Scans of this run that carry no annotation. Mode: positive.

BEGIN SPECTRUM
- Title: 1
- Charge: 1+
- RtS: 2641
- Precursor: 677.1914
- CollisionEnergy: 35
mass/charge  rel_int
-------------------------
251.968      0.082
254.208      0.101
257.228      0.068
351.142      0.068
355.357      0.070
374.200      0.092
398.314      0.068
401.315      0.056
427.236      0.075
435.123      0.077
493.998      0.084
501.300      0.041
515.511      0.052
556.392      0.056
581.612      0.053
584.105      0.060
604.665      0.066
609.261      0.069
613.409      0.057
616.427      0.099
617.048      0.076
626.335      0.135
627.430      0.189
632.407      0.254
633.339      0.099
635.761      0.044
644.366      0.713
645.578      0.091
648.273      0.076
649.907      0.313
651.530      0.139
656.467      0.066
658.452      1.000
659.531      0.500
660.249      0.043
667.443      0.146
END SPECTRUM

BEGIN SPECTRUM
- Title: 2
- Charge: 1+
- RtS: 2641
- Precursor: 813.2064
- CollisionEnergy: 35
mass/charge  rel_int
-------------------------
271.165      0.610
313.226      0.017
355.281      0.018
403.294      0.049
433.221      0.038
475.256      0.016
519.201      1.000
565.193      0.041
599.504      0.013
603.279      0.011
609.138      0.017
627.105      0.047
633.313      0.011
637.762      0.011
645.301      0.102
651.190      0.746
663.189      0.272
681.133      0.173
705.046      0.014
727.363      0.014
758.417      0.014
759.287      0.041
768.925      0.013
776.569      0.038
777.279      0.047
794.525      0.083
795.201      0.330
END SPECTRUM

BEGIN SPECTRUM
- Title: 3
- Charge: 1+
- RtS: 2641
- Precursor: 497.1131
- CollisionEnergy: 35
mass/charge  rel_int
-------------------------
249.213      0.028
303.353      0.015
329.274      0.031
330.305      0.022
333.298      0.016
334.394      0.010
353.333      0.018
364.226      0.012
366.185      0.036
393.026      0.011
416.941      0.025
424.332      0.012
430.522      0.013
435.301      0.012
442.948      0.028
451.268      0.043
453.349      0.271
458.678      0.014
460.230      0.294
461.307      0.286
465.525      0.015
470.338      0.011
474.011      0.017
478.194      1.000
479.286      0.879
END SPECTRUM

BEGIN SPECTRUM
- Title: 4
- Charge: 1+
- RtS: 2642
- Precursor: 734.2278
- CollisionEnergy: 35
mass/charge  rel_int
-------------------------
271.162      0.012
420.252      0.020
421.245      0.026
465.344      0.012
520.224      0.012
559.320      0.013
603.214      0.026
651.324      0.108
652.232      0.398
653.185      0.051
691.258      1.000
692.306      0.106
717.260      0.058
END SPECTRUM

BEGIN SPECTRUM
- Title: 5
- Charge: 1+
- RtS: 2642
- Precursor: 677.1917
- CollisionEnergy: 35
mass/charge  rel_int
-------------------------
357.398      0.245
369.271      0.162
375.158      0.170
389.418      0.139
392.699      0.124
411.504      0.180
424.427      0.133
427.992      0.149
429.179      0.280
447.237      0.153
468.661      0.139
469.550      0.119
490.565      0.153
499.850      0.348
508.481      0.646
515.461      0.143
527.867      0.454
596.390      0.235
601.480      0.119
615.329      0.159
617.319      0.234
619.025      0.127
626.253      0.317
627.479      0.210
630.649      0.193
641.669      0.118
643.618      0.490
644.474      0.217
645.334      0.258
649.271      0.148
651.220      0.131
652.068      0.125
653.959      0.336
658.440      1.000
659.454      0.927
662.423      0.120
END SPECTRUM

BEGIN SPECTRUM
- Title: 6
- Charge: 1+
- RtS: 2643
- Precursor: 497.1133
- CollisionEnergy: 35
mass/charge  rel_int
-------------------------
153.159      0.022
191.170      0.012
273.249      0.024
277.123      0.011
288.923      0.022
311.182      0.012
325.369      0.015
329.313      0.012
334.023      0.019
335.181      0.013
338.224      0.013
365.702      0.036
375.402      0.024
392.986      0.030
405.018      0.012
411.223      0.021
415.178      0.013
419.170      0.013
435.399      0.020
443.322      0.019
449.123      0.019
451.323      0.077
453.239      0.288
460.256      0.436
461.314      0.308
462.346      0.012
469.390      0.021
478.225      1.000
479.297      0.869
488.146      0.016
END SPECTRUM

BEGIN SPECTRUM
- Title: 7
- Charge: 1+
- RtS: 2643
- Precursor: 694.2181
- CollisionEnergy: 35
mass/charge  rel_int
-------------------------
205.023      0.080
213.001      0.134
230.987      0.194
247.119      0.334
248.142      0.095
249.028      0.107
271.180      0.125
272.993      0.188
289.138      0.260
314.982      0.053
321.059      0.070
339.032      0.292
340.077      0.051
357.010      0.213
375.138      0.066
393.126      0.248
394.120      0.053
411.277      0.053
416.900      0.057
419.084      0.049
424.977      0.242
426.132      0.045
428.940      0.057
443.028      0.399
444.241      0.122
446.003      0.098
461.035      1.000
462.221      0.189
478.998      0.654
480.084      0.146
496.412      0.062
497.118      0.083
658.426      0.052
662.392      0.074
676.352      0.245
677.486      0.094
END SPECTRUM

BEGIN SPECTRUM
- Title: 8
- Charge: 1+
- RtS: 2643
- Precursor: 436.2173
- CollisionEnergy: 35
mass/charge  rel_int
-------------------------
126.967      0.024
135.013      0.190
152.887      0.057
219.031      0.035
230.892      0.214
242.993      0.021
247.134      0.031
249.013      0.751
257.198      0.023
261.227      0.054
264.942      0.036
266.709      0.021
273.075      0.050
274.109      0.057
276.999      0.031
279.225      0.025
295.148      0.036
303.132      0.025
315.154      0.021
318.828      0.021
321.269      0.075
347.108      0.317
348.992      0.021
364.272      0.033
365.244      0.216
383.178      0.613
389.155      0.026
390.698      0.038
391.307      0.067
399.137      0.021
401.043      1.000
402.936      0.023
415.213      0.026
417.245      0.306
418.411      0.495
426.502      0.030
END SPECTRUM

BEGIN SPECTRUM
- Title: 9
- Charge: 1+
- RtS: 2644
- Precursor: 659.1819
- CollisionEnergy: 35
mass/charge  rel_int
-------------------------
208.955      0.069
283.154      0.098
335.247      0.064
339.372      0.055
341.155      0.086
375.306      0.060
420.268      0.095
450.390      0.049
458.325      0.069
472.409      0.098
483.382      0.065
490.151      0.114
491.182      0.054
495.392      0.067
496.583      0.050
497.330      0.171
511.454      0.050
522.694      0.090
529.659      0.157
560.483      0.077
577.705      0.049
583.821      0.069
585.718      0.188
586.878      0.061
595.453      0.055
600.387      0.062
605.622      0.093
614.703      0.142
615.419      0.070
622.605      0.167
623.702      0.195
626.602      0.216
628.245      0.197
631.357      0.155
640.548      1.000
641.320      0.465
END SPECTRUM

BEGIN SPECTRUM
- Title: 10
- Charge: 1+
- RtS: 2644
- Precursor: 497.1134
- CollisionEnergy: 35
mass/charge  rel_int
-------------------------
191.165      0.018
227.161      0.013
263.086      0.010
271.193      0.021
289.079      0.028
305.268      0.011
307.243      0.011
320.214      0.010
321.074      0.020
329.321      0.020
341.284      0.014
364.050      0.017
374.155      0.012
375.147      0.014
376.304      0.011
388.324      0.010
390.179      0.012
399.040      0.012
410.215      0.012
411.307      0.031
423.819      0.011
431.321      0.013
433.332      0.011
437.224      0.020
451.124      0.050
453.191      0.298
460.266      0.400
461.209      0.262
468.081      0.020
470.576      0.010
478.225      1.000
479.213      0.892
481.279      0.011
482.053      0.011
END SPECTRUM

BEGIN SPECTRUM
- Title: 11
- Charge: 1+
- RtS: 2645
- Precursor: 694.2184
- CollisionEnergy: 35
mass/charge  rel_int
-------------------------
205.163      0.142
213.162      0.101
231.108      0.182
235.142      0.068
247.140      0.351
248.065      0.109
248.982      0.079
266.113      0.062
271.170      0.068
273.027      0.160
289.082      0.273
290.078      0.065
315.137      0.067
339.055      0.320
340.100      0.077
356.920      0.268
357.914      0.051
375.140      0.159
393.175      0.201
411.084      0.075
419.109      0.061
424.988      0.181
428.945      0.093
437.049      0.058
443.072      0.538
444.055      0.206
446.066      0.075
447.161      0.061
461.033      1.000
462.241      0.344
478.949      0.660
479.996      0.186
496.729      0.091
662.706      0.061
676.362      0.258
677.451      0.096
END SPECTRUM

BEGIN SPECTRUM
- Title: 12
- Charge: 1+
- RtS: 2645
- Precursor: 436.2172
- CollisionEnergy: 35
mass/charge  rel_int
-------------------------
126.965      0.032
135.017      0.341
137.035      0.033
145.058      0.036
153.092      0.079
213.048      0.026
225.102      0.032
230.951      0.336
239.023      0.028
243.085      0.030
248.942      1.000
261.139      0.148
265.066      0.049
271.222      0.029
273.131      0.073
274.215      0.102
279.123      0.049
297.169      0.031
315.278      0.027
319.139      0.026
321.150      0.113
344.983      0.030
347.196      0.408
365.063      0.310
382.662      0.139
383.280      0.810
389.258      0.029
390.147      0.032
391.115      0.117
399.235      0.058
401.313      0.966
407.146      0.041
417.318      0.437
418.433      0.622
426.204      0.036
427.074      0.079
END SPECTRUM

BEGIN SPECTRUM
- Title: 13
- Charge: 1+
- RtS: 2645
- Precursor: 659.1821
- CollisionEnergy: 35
mass/charge  rel_int
-------------------------
286.246      0.129
317.044      0.157
332.333      0.079
342.993      0.222
356.240      0.087
357.158      0.122
359.160      0.062
364.104      0.073
393.347      0.113
402.183      0.092
434.284      0.097
439.088      0.136
455.304      0.065
478.534      0.133
483.100      0.277
504.539      0.091
508.415      0.068
509.600      0.171
510.438      0.064
539.714      0.092
542.195      0.064
554.803      0.106
557.746      0.163
571.390      0.110
591.430      0.117
599.561      0.129
604.831      0.131
614.467      0.263
615.171      0.190
622.444      0.151
623.445      0.098
626.382      0.145
627.182      0.078
629.129      0.100
640.491      1.000
641.297      0.931
END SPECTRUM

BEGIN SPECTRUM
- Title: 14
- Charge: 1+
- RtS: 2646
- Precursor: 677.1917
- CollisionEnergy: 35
mass/charge  rel_int
-------------------------
225.254      0.121
243.075      0.188
336.315      0.128
351.349      0.155
402.147      0.207
407.936      0.102
409.009      0.142
411.176      0.123
442.379      0.262
478.518      0.109
480.195      0.102
497.421      0.133
501.374      0.153
522.134      0.120
545.450      0.109
549.487      0.141
554.173      0.225
590.263      0.107
591.347      0.240
596.824      0.285
611.869      0.214
615.561      0.142
627.358      0.232
628.777      0.146
634.159      0.187
641.060      0.292
642.160      0.311
644.066      0.506
645.440      0.195
646.636      0.160
647.311      0.310
656.372      0.163
659.385      1.000
660.501      0.865
664.714      0.133
669.038      0.176
END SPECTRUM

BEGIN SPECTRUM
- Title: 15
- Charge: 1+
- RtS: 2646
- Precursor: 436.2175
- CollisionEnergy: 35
mass/charge  rel_int
-------------------------
126.957      0.028
135.100      0.322
145.028      0.040
153.059      0.094
187.130      0.024
225.165      0.032
231.094      0.175
237.202      0.026
243.147      0.043
248.958      0.849
261.164      0.092
273.099      0.054
274.231      0.128
276.942      0.050
279.126      0.032
284.166      0.043
294.910      0.047
315.172      0.024
321.210      0.091
347.092      0.296
349.298      0.024
354.096      0.025
355.068      0.040
365.158      0.297
373.309      0.024
383.106      0.763
389.241      0.025
391.189      0.135
399.336      0.027
401.274      1.000
415.008      0.033
416.754      0.051
417.386      0.345
418.380      0.367
419.114      0.124
426.201      0.041
END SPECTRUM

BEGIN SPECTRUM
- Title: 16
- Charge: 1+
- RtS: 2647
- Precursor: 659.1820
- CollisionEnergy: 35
mass/charge  rel_int
-------------------------
245.211      0.055
299.134      0.051
301.090      0.044
343.036      0.093
344.276      0.072
380.371      0.199
398.768      0.057
474.478      0.085
480.511      0.051
482.387      0.130
483.324      0.143
485.122      0.052
488.842      0.061
490.680      0.074
510.118      0.056
527.328      0.080
534.094      0.160
557.617      0.167
568.458      0.053
572.477      0.088
573.389      0.057
580.309      0.079
586.544      0.255
602.609      0.177
605.297      0.113
608.946      0.096
615.327      0.904
622.907      0.369
623.517      0.249
625.139      0.066
627.529      0.073
631.159      0.047
631.909      0.089
634.401      0.090
640.553      0.919
641.547      1.000
END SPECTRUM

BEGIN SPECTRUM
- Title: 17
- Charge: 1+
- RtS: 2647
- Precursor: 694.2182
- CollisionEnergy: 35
mass/charge  rel_int
-------------------------
205.093      0.115
213.063      0.104
231.077      0.197
232.089      0.059
235.121      0.054
247.144      0.331
248.187      0.084
248.988      0.047
271.216      0.130
273.071      0.160
289.226      0.240
290.077      0.062
321.027      0.068
338.978      0.227
340.131      0.048
357.143      0.198
358.266      0.050
375.025      0.087
393.234      0.239
419.066      0.087
425.192      0.148
426.272      0.043
428.834      0.049
443.089      0.534
444.170      0.084
446.164      0.102
461.048      1.000
462.091      0.189
478.353      0.087
479.027      0.499
480.031      0.110
497.126      0.103
644.400      0.043
663.439      0.066
676.303      0.170
677.382      0.149
END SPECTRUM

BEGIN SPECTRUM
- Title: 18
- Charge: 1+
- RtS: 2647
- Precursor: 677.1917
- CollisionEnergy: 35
mass/charge  rel_int
-------------------------
203.162      0.054
299.041      0.059
398.269      0.089
403.151      0.062
446.063      0.051
475.256      0.051
478.097      0.115
496.416      0.113
502.036      0.169
508.492      0.122
514.285      0.262
515.100      0.211
520.345      0.151
526.188      0.053
545.593      0.065
547.051      0.059
549.164      0.086
551.543      0.047
560.126      0.084
562.489      0.113
588.332      0.051
594.128      0.078
609.167      0.137
613.523      0.056
615.634      0.143
616.497      0.085
617.496      0.110
618.719      0.055
631.434      0.049
634.653      0.071
641.614      0.082
645.439      0.117
646.180      0.195
649.461      0.087
659.333      1.000
660.424      0.408
END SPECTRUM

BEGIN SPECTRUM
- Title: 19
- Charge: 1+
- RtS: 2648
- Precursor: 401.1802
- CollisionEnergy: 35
mass/charge  rel_int
-------------------------
145.029      0.017
153.173      0.012
159.040      0.020
175.149      0.022
177.044      0.013
179.033      0.013
182.928      0.014
189.060      0.031
197.155      0.026
201.081      0.014
207.143      0.010
215.144      0.011
219.146      0.024
225.082      0.082
231.027      0.012
243.105      0.059
261.142      0.036
279.215      0.012
283.014      0.011
289.153      0.025
301.088      0.024
319.068      0.023
329.255      0.014
347.291      0.027
364.775      0.021
365.378      0.062
383.121      1.000
END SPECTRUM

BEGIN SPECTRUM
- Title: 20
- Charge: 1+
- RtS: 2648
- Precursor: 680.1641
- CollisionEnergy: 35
mass/charge  rel_int
-------------------------
212.154      0.041
231.083      0.072
255.089      0.043
273.041      0.050
291.331      0.010
315.996      0.035
334.175      0.025
353.117      0.016
359.363      0.031
377.050      0.014
393.998      0.018
395.136      1.000
436.177      0.011
462.128      0.011
498.236      0.111
516.093      0.184
517.096      0.011
540.826      0.019
559.016      0.011
635.473      0.017
643.338      0.015
647.379      0.026
661.392      0.093
662.343      0.022
END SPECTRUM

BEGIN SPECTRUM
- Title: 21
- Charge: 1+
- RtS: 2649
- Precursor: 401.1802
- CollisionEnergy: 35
mass/charge  rel_int
-------------------------
143.135      0.010
145.096      0.021
151.062      0.011
153.078      0.014
155.075      0.014
157.177      0.015
159.043      0.020
175.059      0.023
183.155      0.014
189.066      0.024
197.125      0.030
201.137      0.023
207.143      0.015
215.086      0.016
219.055      0.020
225.156      0.069
243.123      0.054
257.152      0.012
261.112      0.031
279.105      0.011
287.100      0.011
289.024      0.034
297.178      0.012
301.114      0.026
319.035      0.028
329.063      0.017
339.222      0.012
347.287      0.021
365.126      0.080
383.147      1.000
END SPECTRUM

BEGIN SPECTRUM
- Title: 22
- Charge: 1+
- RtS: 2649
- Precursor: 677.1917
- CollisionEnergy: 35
mass/charge  rel_int
-------------------------
316.858      0.093
340.235      0.167
389.125      0.127
399.474      0.118
408.343      0.164
410.354      0.110
442.327      0.147
456.187      0.092
477.382      0.125
482.071      0.202
483.078      0.161
492.364      0.238
502.454      0.134
509.331      0.103
512.961      0.098
514.377      0.467
520.390      0.314
523.890      0.273
539.180      0.139
545.378      0.132
546.889      0.130
557.627      0.100
562.114      0.133
587.575      0.147
592.295      0.097
598.563      0.146
601.733      0.123
613.327      0.418
627.322      0.105
634.262      0.365
635.436      0.109
641.525      0.097
645.454      0.786
648.992      0.115
659.366      0.840
660.436      1.000
END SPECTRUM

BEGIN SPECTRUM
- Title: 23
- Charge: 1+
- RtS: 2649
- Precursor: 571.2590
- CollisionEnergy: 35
mass/charge  rel_int
-------------------------
227.190      0.075
255.017      0.085
305.139      0.069
323.029      0.092
335.134      0.064
357.142      0.065
359.257      0.067
361.193      0.065
380.342      0.062
383.277      0.071
391.322      0.129
393.369      0.059
407.785      0.092
409.234      0.268
435.481      0.080
436.291      0.059
450.086      0.076
451.726      0.060
466.387      0.064
483.521      0.090
485.290      0.082
488.784      0.099
517.195      0.075
521.518      0.077
525.148      0.069
526.484      0.073
527.218      0.169
529.469      0.059
534.296      0.060
535.247      0.199
536.168      0.057
539.367      0.070
552.627      0.447
553.325      1.000
554.331      0.080
559.415      0.060
END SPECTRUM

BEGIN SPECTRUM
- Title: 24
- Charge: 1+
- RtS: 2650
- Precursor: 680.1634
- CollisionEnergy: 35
mass/charge  rel_int
-------------------------
211.987      0.042
213.041      0.013
231.098      0.088
255.048      0.027
273.232      0.029
291.280      0.016
315.048      0.010
316.071      0.047
319.855      0.013
334.237      0.043
358.277      0.012
359.070      0.011
377.043      0.041
395.159      1.000
480.256      0.021
498.166      0.134
516.046      0.200
541.299      0.016
661.338      0.026
662.330      0.014
END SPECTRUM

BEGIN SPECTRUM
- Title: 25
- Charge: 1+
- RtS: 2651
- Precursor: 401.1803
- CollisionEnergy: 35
mass/charge  rel_int
-------------------------
119.082      0.015
145.018      0.019
151.145      0.011
153.015      0.015
157.140      0.011
159.039      0.019
167.127      0.012
175.056      0.014
177.138      0.011
179.072      0.017
183.024      0.017
189.137      0.023
197.080      0.037
201.117      0.015
207.172      0.011
219.166      0.020
225.202      0.067
239.132      0.010
243.174      0.067
261.180      0.051
279.133      0.010
283.069      0.011
286.972      0.015
288.997      0.036
301.022      0.039
319.144      0.026
329.146      0.013
339.105      0.019
347.182      0.037
365.234      0.074
383.156      1.000
END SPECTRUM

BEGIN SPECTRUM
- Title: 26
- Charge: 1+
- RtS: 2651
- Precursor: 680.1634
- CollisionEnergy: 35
mass/charge  rel_int
-------------------------
212.075      0.050
213.095      0.023
229.011      0.013
230.270      0.013
231.095      0.097
232.025      0.011
255.111      0.028
273.024      0.046
291.039      0.011
301.216      0.010
316.041      0.039
317.154      0.017
334.029      0.043
352.224      0.012
353.055      0.014
359.047      0.018
377.095      0.023
378.157      0.011
395.123      1.000
396.104      0.291
452.201      0.011
480.266      0.017
498.117      0.132
499.171      0.047
516.048      0.236
517.252      0.063
542.346      0.011
559.136      0.014
662.355      0.018
663.306      0.014
END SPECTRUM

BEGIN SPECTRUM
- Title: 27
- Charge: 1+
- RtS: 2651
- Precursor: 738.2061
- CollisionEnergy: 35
mass/charge  rel_int
-------------------------
212.048      0.173
230.993      0.034
255.142      0.103
271.024      0.086
288.906      0.049
291.078      0.110
309.045      0.030
320.344      0.050
351.340      0.040
373.869      0.037
391.656      0.043
392.304      0.244
393.359      0.036
394.228      0.044
410.242      0.035
417.233      0.097
428.354      0.029
430.307      0.064
434.654      0.055
435.374      0.045
448.073      0.035
453.142      0.962
538.158      0.074
556.286      0.785
561.384      0.141
562.401      0.035
574.205      1.000
575.450      0.056
652.004      0.030
654.148      0.072
691.299      0.038
692.673      0.050
693.374      0.153
694.333      0.041
719.438      0.092
720.199      0.105
END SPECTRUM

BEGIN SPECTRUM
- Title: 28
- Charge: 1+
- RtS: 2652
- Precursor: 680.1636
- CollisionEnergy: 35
mass/charge  rel_int
-------------------------
212.019      0.041
212.964      0.019
231.096      0.094
255.081      0.019
273.060      0.034
291.056      0.017
316.144      0.048
334.022      0.048
352.213      0.010
359.187      0.011
370.137      0.011
377.190      0.030
395.130      1.000
480.145      0.023
498.147      0.121
516.151      0.236
541.197      0.011
635.287      0.010
661.297      0.022
END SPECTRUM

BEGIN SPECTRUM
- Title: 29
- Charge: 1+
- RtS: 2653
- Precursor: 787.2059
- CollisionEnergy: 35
mass/charge  rel_int
-------------------------
260.948      0.029
287.011      1.000
309.182      0.037
317.249      0.059
329.096      0.077
339.122      0.196
387.239      0.039
390.064      0.024
407.258      0.027
431.192      0.028
443.193      0.041
449.134      0.328
462.145      0.032
467.427      0.031
479.137      0.044
501.036      0.029
577.350      0.023
602.246      0.033
607.330      0.076
624.623      0.039
625.300      0.041
631.248      0.070
640.528      0.025
644.367      0.040
673.732      0.033
676.142      0.041
686.599      0.026
696.241      0.041
702.730      0.092
727.009      0.037
738.939      0.027
742.992      0.086
751.009      0.029
754.774      0.116
764.808      0.081
768.951      0.275
END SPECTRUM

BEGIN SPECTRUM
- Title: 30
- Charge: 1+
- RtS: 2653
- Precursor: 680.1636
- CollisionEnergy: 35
mass/charge  rel_int
-------------------------
211.987      0.066
213.011      0.022
230.983      0.093
232.110      0.015
255.126      0.016
273.036      0.044
316.098      0.051
317.073      0.014
334.120      0.047
351.157      0.010
359.024      0.015
377.050      0.037
378.164      0.013
395.137      1.000
396.183      0.211
480.203      0.016
498.130      0.134
499.227      0.042
516.075      0.260
517.080      0.072
559.080      0.014
662.284      0.012
663.161      0.018
END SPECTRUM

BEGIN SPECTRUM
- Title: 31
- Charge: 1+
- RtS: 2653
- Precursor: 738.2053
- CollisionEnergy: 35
mass/charge  rel_int
-------------------------
212.220      0.134
227.245      0.023
231.064      0.049
252.983      0.044
255.065      0.054
270.967      0.104
291.173      0.133
308.742      0.054
374.172      0.117
392.151      0.289
407.164      0.034
435.113      0.041
436.405      0.025
439.091      0.025
453.159      0.850
476.315      0.026
502.166      0.075
533.860      0.032
537.969      0.026
544.325      0.037
556.273      0.685
558.447      0.023
561.374      0.125
562.271      0.042
574.209      1.000
604.404      0.032
605.287      0.023
615.378      0.025
617.422      0.043
651.153      0.021
653.210      0.029
654.250      0.037
667.417      0.023
693.675      0.081
719.434      0.197
720.488      0.024
END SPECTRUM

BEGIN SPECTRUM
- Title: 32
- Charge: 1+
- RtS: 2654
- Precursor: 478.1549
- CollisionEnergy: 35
mass/charge  rel_int
-------------------------
154.057      0.021
181.048      0.141
183.066      0.015
213.089      0.788
228.050      0.013
246.029      0.020
248.990      0.021
301.120      0.167
302.329      0.056
313.175      0.026
315.277      0.031
316.199      0.014
321.084      0.020
328.244      0.014
329.274      0.023
331.177      1.000
345.102      0.034
348.174      0.015
349.239      0.218
357.012      0.014
389.653      0.012
393.002      0.026
397.439      0.024
403.222      0.084
411.133      0.077
419.670      0.015
425.263      0.023
429.193      0.024
433.147      0.235
434.307      0.060
441.060      0.020
442.523      0.048
450.350      0.019
459.350      0.124
460.226      0.116
461.013      0.022
END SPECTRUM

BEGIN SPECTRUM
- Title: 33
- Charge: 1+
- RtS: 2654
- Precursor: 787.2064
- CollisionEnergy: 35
mass/charge  rel_int
-------------------------
233.011      0.027
259.104      0.033
287.164      1.000
291.097      0.027
308.275      0.032
317.177      0.154
321.376      0.133
339.160      0.335
382.867      0.037
388.373      0.038
413.039      0.030
431.226      0.081
449.126      0.460
479.142      0.159
495.087      0.059
524.362      0.034
542.573      0.031
585.993      0.030
607.461      0.076
610.532      0.026
611.325      0.097
625.021      0.181
631.075      0.049
677.392      0.040
682.862      0.029
691.331      0.028
709.700      0.058
711.385      0.043
716.863      0.075
730.026      0.028
736.315      0.058
743.554      0.039
754.531      0.170
768.214      0.076
769.078      0.252
771.556      0.035
END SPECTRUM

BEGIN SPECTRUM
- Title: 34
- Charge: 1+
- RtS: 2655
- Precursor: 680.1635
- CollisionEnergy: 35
mass/charge  rel_int
-------------------------
212.108      0.062
213.148      0.013
227.028      0.015
231.083      0.097
232.048      0.010
255.032      0.023
273.120      0.035
316.066      0.040
334.081      0.049
335.107      0.017
351.145      0.011
352.162      0.015
359.101      0.015
376.948      0.045
378.142      0.010
395.112      1.000
396.098      0.251
480.214      0.019
498.135      0.134
499.200      0.048
516.082      0.225
517.177      0.076
559.138      0.015
662.639      0.015
END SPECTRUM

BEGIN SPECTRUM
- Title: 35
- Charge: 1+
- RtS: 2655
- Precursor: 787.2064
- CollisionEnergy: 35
mass/charge  rel_int
-------------------------
287.138      1.000
288.148      0.281
321.214      0.044
322.238      0.051
329.314      0.085
330.129      0.111
339.043      0.453
340.206      0.088
413.393      0.074
432.154      0.041
442.074      0.053
449.097      0.604
450.258      0.329
464.353      0.042
479.475      0.071
480.522      0.053
523.526      0.061
573.681      0.044
612.608      0.073
626.079      0.146
630.417      0.057
640.434      0.081
649.489      0.044
656.575      0.044
672.172      0.048
722.119      0.049
733.997      0.044
742.418      0.174
744.395      0.053
752.607      0.041
755.482      0.066
756.447      0.151
765.863      0.089
766.814      0.053
769.207      0.277
770.513      0.286
END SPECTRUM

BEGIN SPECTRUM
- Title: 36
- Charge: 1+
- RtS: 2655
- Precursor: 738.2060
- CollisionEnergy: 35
mass/charge  rel_int
-------------------------
212.167      0.181
231.104      0.066
252.976      0.026
254.966      0.066
270.862      0.085
288.994      0.055
291.099      0.149
302.084      0.058
309.098      0.058
315.047      0.039
320.305      0.065
334.115      0.035
374.236      0.085
392.083      0.180
393.234      0.029
394.045      0.038
399.135      0.082
412.211      0.028
435.126      0.045
436.092      0.033
453.105      0.850
490.367      0.030
520.324      0.040
538.185      0.056
556.283      0.763
561.378      0.107
562.419      0.059
574.184      1.000
599.253      0.032
605.620      0.044
675.276      0.057
691.567      0.040
693.349      0.045
694.677      0.037
719.318      0.118
720.339      0.174
END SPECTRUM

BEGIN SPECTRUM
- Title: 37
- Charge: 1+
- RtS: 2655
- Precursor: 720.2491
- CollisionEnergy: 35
mass/charge  rel_int
-------------------------
246.209      0.012
252.303      0.020
258.140      0.014
270.155      0.356
288.254      0.543
301.182      0.206
343.171      0.046
366.179      0.019
367.288      0.015
379.210      0.018
384.183      0.065
394.445      0.010
397.091      0.012
402.258      0.082
409.276      0.044
420.233      0.843
427.132      0.012
433.257      0.070
445.143      0.018
487.100      0.042
505.059      0.020
543.334      0.028
552.235      0.015
570.236      0.149
588.286      1.000
612.375      0.027
630.231      0.051
675.712      0.029
690.551      0.015
701.486      0.033
702.367      0.054
END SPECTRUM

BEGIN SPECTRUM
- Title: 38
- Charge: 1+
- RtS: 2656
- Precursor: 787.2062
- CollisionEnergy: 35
mass/charge  rel_int
-------------------------
231.036      0.057
233.256      0.026
258.237      0.027
287.135      0.978
299.087      0.073
311.374      0.033
317.197      0.182
329.177      0.224
339.074      0.461
353.237      0.044
359.330      0.032
383.368      0.052
431.502      0.034
449.052      1.000
461.434      0.046
463.253      0.062
479.329      0.142
487.272      0.024
533.111      0.025
538.636      0.033
569.306      0.027
606.976      0.130
611.045      0.063
618.873      0.050
624.617      0.120
625.324      0.252
687.145      0.042
713.539      0.035
731.539      0.027
733.281      0.030
743.174      0.121
746.594      0.099
755.505      0.055
757.973      0.046
768.343      0.097
769.327      0.180
END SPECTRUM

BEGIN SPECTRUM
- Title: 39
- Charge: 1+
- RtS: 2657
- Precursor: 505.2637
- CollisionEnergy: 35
mass/charge  rel_int
-------------------------
239.225      0.055
245.056      0.038
257.126      0.198
261.245      0.045
271.218      0.050
275.202      0.084
287.303      0.159
295.083      0.055
301.101      0.059
306.113      0.039
317.010      0.064
322.243      0.066
329.080      0.095
343.198      0.106
349.685      0.065
358.317      0.089
373.285      0.971
376.348      0.058
395.834      0.061
401.952      0.076
403.386      0.125
419.329      0.037
425.211      0.046
432.036      0.196
438.908      0.040
440.991      0.043
449.142      0.123
451.016      0.110
461.395      0.299
469.379      0.045
473.194      0.071
475.191      0.075
477.389      0.072
485.146      0.060
487.261      1.000
488.945      0.256
END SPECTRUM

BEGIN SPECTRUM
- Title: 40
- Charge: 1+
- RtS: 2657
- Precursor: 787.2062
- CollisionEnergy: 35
mass/charge  rel_int
-------------------------
241.213      0.068
287.105      1.000
288.138      0.402
317.245      0.128
322.306      0.064
329.135      0.116
330.380      0.074
339.072      0.471
340.154      0.354
431.091      0.063
449.020      0.673
450.131      0.498
463.240      0.070
480.389      0.065
486.745      0.053
502.118      0.062
553.329      0.068
608.179      0.135
625.289      0.161
626.114      0.382
645.322      0.065
646.358      0.086
649.252      0.055
682.720      0.062
706.487      0.098
712.407      0.051
742.296      0.112
743.561      0.158
746.354      0.060
755.622      0.161
756.613      0.092
766.163      0.139
769.658      0.106
770.445      0.203
771.342      0.099
775.553      0.064
END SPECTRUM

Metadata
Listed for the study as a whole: Petroselinum crispum, blank sample
Instrument: LTQ-FT (Thermo Fisher Scientific)
Run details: tissue: shoot; organism: Petroselinum crispum; cultivar: Paramount; treatment: cultivation shelf grown
Study: LC-MS analysis of parsley
Repository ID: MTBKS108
